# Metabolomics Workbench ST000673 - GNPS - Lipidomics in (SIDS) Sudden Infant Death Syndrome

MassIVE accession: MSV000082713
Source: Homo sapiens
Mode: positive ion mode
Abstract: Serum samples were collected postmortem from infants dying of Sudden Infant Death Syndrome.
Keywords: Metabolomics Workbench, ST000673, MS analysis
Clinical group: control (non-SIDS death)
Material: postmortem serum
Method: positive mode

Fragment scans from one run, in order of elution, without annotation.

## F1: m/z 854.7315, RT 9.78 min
184.0727;4.77
287.2361;5.73
293.2241;5.48
311.2363;9.47
507.4394;13.38
509.4550;89.66
533.4527;33.55
535.4700;8.76
549.4803;4.78
555.4374;12.43
557.4537;9.27
567.4311;15.84
569.4544;9.14
579.5280;4.71
587.4973;6.92
595.4636;6.85
597.4858;9.77
599.4991;8.10
601.5177;6.45
609.4837;7.85
613.5161;4.39
623.5059;5.12
625.5105;15.76
637.5211;21.76
767.5682;5.42
772.6420;100.00
836.7878;5.42
837.7017;18.73

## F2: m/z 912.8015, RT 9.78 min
88.1135;30.27
575.5008;5.37
577.5143;7.73
601.5143;100.00
603.5294;69.70
613.4786;7.72
615.4892;3.57
877.7194;4.18
895.7233;35.18

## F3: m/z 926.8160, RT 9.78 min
88.1148;1.57
100.1127;0.85
101.1083;0.71
102.1287;22.77
797.6728;0.69
811.5912;2.27
926.8069;100.00

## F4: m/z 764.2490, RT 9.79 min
102.1304;3.99
263.2341;5.33
465.3937;10.88
467.4075;56.83
467.4391;4.74
491.4103;21.66
493.4117;3.90
519.4376;36.26
521.4536;12.01
523.4392;3.01
523.4681;8.53
547.4722;39.64
549.4572;4.11
575.4918;9.99
575.5090;6.31
577.5140;19.49
579.5394;11.61
616.1738;34.36
617.1790;100.00

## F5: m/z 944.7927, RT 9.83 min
311.2367;5.33
337.2726;5.31
597.4848;11.43
599.5016;100.00
617.5072;3.06
621.4875;3.93
623.4972;30.28
625.5175;8.71
631.5632;3.37
645.5430;6.03
647.4993;57.53
649.5189;7.87
909.7343;3.32
927.7385;41.96

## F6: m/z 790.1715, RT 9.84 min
125.0006;3.63
155.1450;8.09
184.0732;43.43
205.1562;6.98
491.4010;94.06
491.4288;7.20
493.4142;95.85
493.4361;14.42
495.4507;28.90
517.4124;24.01
517.4431;11.08
519.4257;36.20
519.4534;25.91
545.4424;36.02
547.4796;26.59
549.4957;22.84
551.5015;11.44
573.4843;100.00
575.4985;19.48
577.5140;7.80
601.5049;63.69
605.5474;31.96
605.5734;3.99
703.5512;12.92
755.7225;17.85
773.6525;22.58

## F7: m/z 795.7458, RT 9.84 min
264.2409;3.28
493.4215;6.83
494.4245;19.53
495.4336;41.75
496.4414;78.07
497.4456;100.00
498.4495;67.06
519.4384;7.86
520.4426;34.83
521.4464;64.93
522.4497;58.08
523.4619;11.74
524.4639;9.61
548.4741;10.46
549.4771;20.12
550.4813;24.08
551.4944;9.10
552.4977;8.73
575.5026;5.37
576.5052;34.90
577.5086;80.86
578.5109;92.16
579.5267;6.97
580.5276;8.24
605.5393;7.72
606.5448;11.12
760.6774;3.03
778.6858;7.71

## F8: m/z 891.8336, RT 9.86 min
88.1136;100.00
89.1172;27.75
90.1218;4.00
116.1439;67.01
117.1465;9.88
577.5115;5.89
578.5187;7.36
579.5162;4.58
580.5244;7.18
591.5028;4.61
592.4968;5.94
603.5323;4.71
604.5320;3.84
790.6265;3.17
874.7407;4.55

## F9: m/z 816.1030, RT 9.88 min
184.0724;100.00
185.0750;3.39
495.4561;9.24
519.4337;7.30
549.4826;3.89
575.4865;9.95
575.5107;3.98
577.5209;13.96
599.5031;16.25

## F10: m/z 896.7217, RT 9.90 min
203.1779;4.89
270.2299;4.91
287.2348;7.76
288.2400;6.54
311.2566;5.81
312.2613;4.76
337.2728;5.70
338.2759;5.25
547.4669;4.96
548.4749;7.08
549.4774;5.83
573.4862;34.73
574.4886;99.08
575.4927;100.00
576.5042;12.78
577.5087;14.12
596.4767;7.39
597.4810;19.33
598.4894;36.09
599.4942;52.94
600.5023;10.96
601.5098;17.73
623.4999;11.80
624.5035;25.07
625.5063;30.89
651.5239;6.77
861.7197;8.87
879.7314;85.10

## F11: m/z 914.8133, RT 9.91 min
88.1136;47.39
601.5154;8.98
603.5329;32.91
615.4950;2.29
897.7500;7.28
914.8078;100.00

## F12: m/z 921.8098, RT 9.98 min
203.1789;5.41
269.2257;5.57
285.2211;3.23
287.2363;7.41
288.2397;4.84
337.2734;10.12
338.2766;5.21
339.2892;6.77
340.2923;3.06
573.4868;7.87
574.4880;12.62
575.5023;12.01
576.5073;18.84
599.5023;54.25
600.5053;100.00
601.5193;23.48
602.5204;44.08
621.4863;13.42
622.4897;26.74
623.5024;24.54
624.5049;45.40
625.5172;6.01
626.5215;14.64
648.5059;3.51
650.5206;7.22
886.7327;5.88
904.7423;66.49

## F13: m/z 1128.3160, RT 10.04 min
207.0301;1.01
221.0835;3.42
266.9966;0.89
281.0522;3.85
295.1034;2.05
341.0155;2.11
355.0717;10.49
369.1164;0.94
415.0392;1.30
429.0877;12.46
489.0541;0.75
503.0967;1.22
503.1158;2.76
577.1124;0.95
651.1656;0.51
873.1990;0.82
1111.2793;2.46
1128.3082;100.00

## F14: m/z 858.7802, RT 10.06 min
261.2211;3.46
535.4679;3.06
559.4699;32.32
561.4852;100.00
563.5019;39.02
571.4700;3.46
573.4852;21.08
575.4993;8.23
585.4850;17.14
587.5022;13.30
599.5007;56.99
601.5144;15.95
823.7145;7.14
841.7239;40.96

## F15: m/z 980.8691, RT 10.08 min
100.1125;4.04
102.1285;100.00
221.0797;3.70
281.0504;3.60
355.0662;6.45
429.0926;9.15
495.4325;4.57
503.1074;6.28
504.1028;7.54
587.5046;3.77
599.5014;4.11
604.5294;3.21
794.7275;10.34
821.7338;8.02
927.7927;5.11
945.7926;12.62
963.7192;20.66

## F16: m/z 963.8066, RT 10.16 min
59.0645;4.44
601.5150;0.91
877.7223;0.85
878.7250;27.69
903.7257;3.87
905.7452;1.38
963.8043;100.00

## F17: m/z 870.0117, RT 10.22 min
88.1127;100.00
89.1146;7.19
89.1226;4.31
184.0682;8.26
184.0734;16.53
521.4509;20.85
548.4576;28.52
549.4927;28.54
580.5313;51.34
581.5316;7.34
587.4963;22.14
782.5529;59.02
782.5809;42.59
782.6094;17.03

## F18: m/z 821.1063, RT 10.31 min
247.2467;6.97
495.4495;8.22
521.4549;100.00
522.4611;27.02
523.4633;87.87
524.4653;6.77
547.4694;36.93
549.4900;35.89
551.5024;5.20
575.5018;46.72
577.5210;43.62
578.5397;3.55
579.5397;33.54
603.5359;46.41
604.5242;7.26
605.5536;5.45
803.7175;8.38

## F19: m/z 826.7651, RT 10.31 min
496.4438;0.69
521.4525;0.80
522.4595;1.19
523.4686;4.71
524.4730;9.35
525.4769;12.33
526.4811;14.65
527.4830;6.34
549.4881;2.86
550.4890;3.57
551.4934;10.84
552.4986;13.98
553.5007;9.80
554.5079;3.21
555.5126;1.79
577.5191;2.25
578.5237;2.57
579.5258;6.38
580.5279;8.98
581.5281;8.53
605.5427;1.78
607.5530;1.40
608.5643;2.57
609.5548;2.67
809.7305;1.18
822.7501;1.23
824.1000;0.58
826.7646;100.00

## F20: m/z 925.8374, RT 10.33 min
203.1798;5.31
269.2274;5.69
287.2373;8.57
288.2413;4.65
313.2602;3.34
339.2896;11.68
340.2932;6.71
575.5009;3.43
576.5054;4.45
577.5170;9.46
578.5216;15.66
601.5156;3.83
602.5200;7.61
603.5342;49.28
604.5366;100.00
625.5179;29.95
626.5212;62.90
627.5339;5.19
628.5364;8.00
651.5334;3.76
652.5383;16.60
890.7629;4.96
908.7757;53.50

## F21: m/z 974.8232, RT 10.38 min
74.0994;0.96
88.1133;2.69
89.1184;1.28
116.1439;31.81
117.1474;8.12
603.5232;1.08
627.5402;5.28
629.5518;10.76
651.5325;3.67
653.5380;3.05
673.5210;3.57
905.7676;1.20
957.7849;3.42
974.8136;100.00

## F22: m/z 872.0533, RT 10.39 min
550.4891;16.10
572.5706;24.65
573.4963;8.22
575.5008;100.00
576.5187;8.24
597.4679;62.96
784.5812;57.67

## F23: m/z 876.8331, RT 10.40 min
263.2358;3.18
552.5045;4.54
553.5084;3.64
574.4888;7.62
575.5002;37.92
576.5048;85.03
577.5091;100.00
578.5198;82.80
579.5233;85.29
580.5363;4.19
581.5403;4.18
601.5175;22.08
602.5209;71.24
603.5240;82.47
604.5364;8.72
605.5402;10.70
841.7543;6.67
859.7635;40.48
873.9791;3.09

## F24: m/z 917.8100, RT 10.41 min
612.8823;33.57
613.8890;100.00
614.8910;10.27
917.8197;21.08

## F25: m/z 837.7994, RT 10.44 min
524.4727;4.73
535.4719;5.29
536.4740;9.07
537.4863;52.13
538.4901;89.54
549.4868;14.58
550.4891;29.03
551.5015;10.45
552.5059;25.79
563.5015;46.57
564.5052;100.00
565.5172;8.32
566.5214;15.74
577.5177;28.80
578.5209;66.57
591.5337;10.32
592.5363;24.51
820.7470;4.97

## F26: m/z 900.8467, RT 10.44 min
261.2216;3.92
263.2370;8.40
265.2524;5.68
289.2526;5.85
337.2737;3.40
339.2895;9.56
551.5018;6.27
575.5017;13.61
577.5152;40.43
599.4993;50.15
601.5148;100.00
603.5293;79.25
605.5446;28.88
627.5308;39.38
629.5497;4.07
865.7606;17.82
883.7697;79.98
897.9155;5.09

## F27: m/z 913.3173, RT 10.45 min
203.1804;7.01
269.2263;8.64
287.2400;13.31
327.2921;7.69
339.2902;4.21
565.5202;8.25
591.5339;100.00
592.5355;68.24
603.5322;3.63
608.8622;18.24
609.8632;21.92
610.8777;21.25
611.8843;11.42
612.5053;5.71
612.8802;8.55
613.5214;16.61
613.8947;5.92
614.5140;8.46
625.5229;16.53
626.5200;21.05
627.5268;6.29
640.5193;5.51
894.8638;7.59
895.7676;8.66
895.8711;4.69
896.7798;23.11
906.7509;11.48
913.3174;83.85

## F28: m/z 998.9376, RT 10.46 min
88.1137;83.51
89.1168;14.38
102.1296;6.74
116.1437;100.00
995.6823;6.42

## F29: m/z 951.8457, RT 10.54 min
88.1136;3.38
116.1451;17.91
117.1491;5.63
293.2211;4.89
294.2276;3.54
311.2330;8.80
339.2883;3.98
551.5062;3.27
577.5198;8.42
578.5116;3.58
603.5323;5.89
604.5324;13.44
605.5483;60.06
606.5533;100.00
630.5604;3.37
649.5136;8.74
650.5212;24.84
651.5300;19.83
652.5388;37.25
882.7338;4.27
916.7655;3.92
934.7910;24.04

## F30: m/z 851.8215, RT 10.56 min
549.4855;10.03
550.4891;17.59
551.5012;49.29
552.5040;79.10
577.5164;58.94
578.5194;100.00
579.5299;9.12
580.5356;8.33
605.5463;3.80
606.5513;9.53
834.7573;3.54
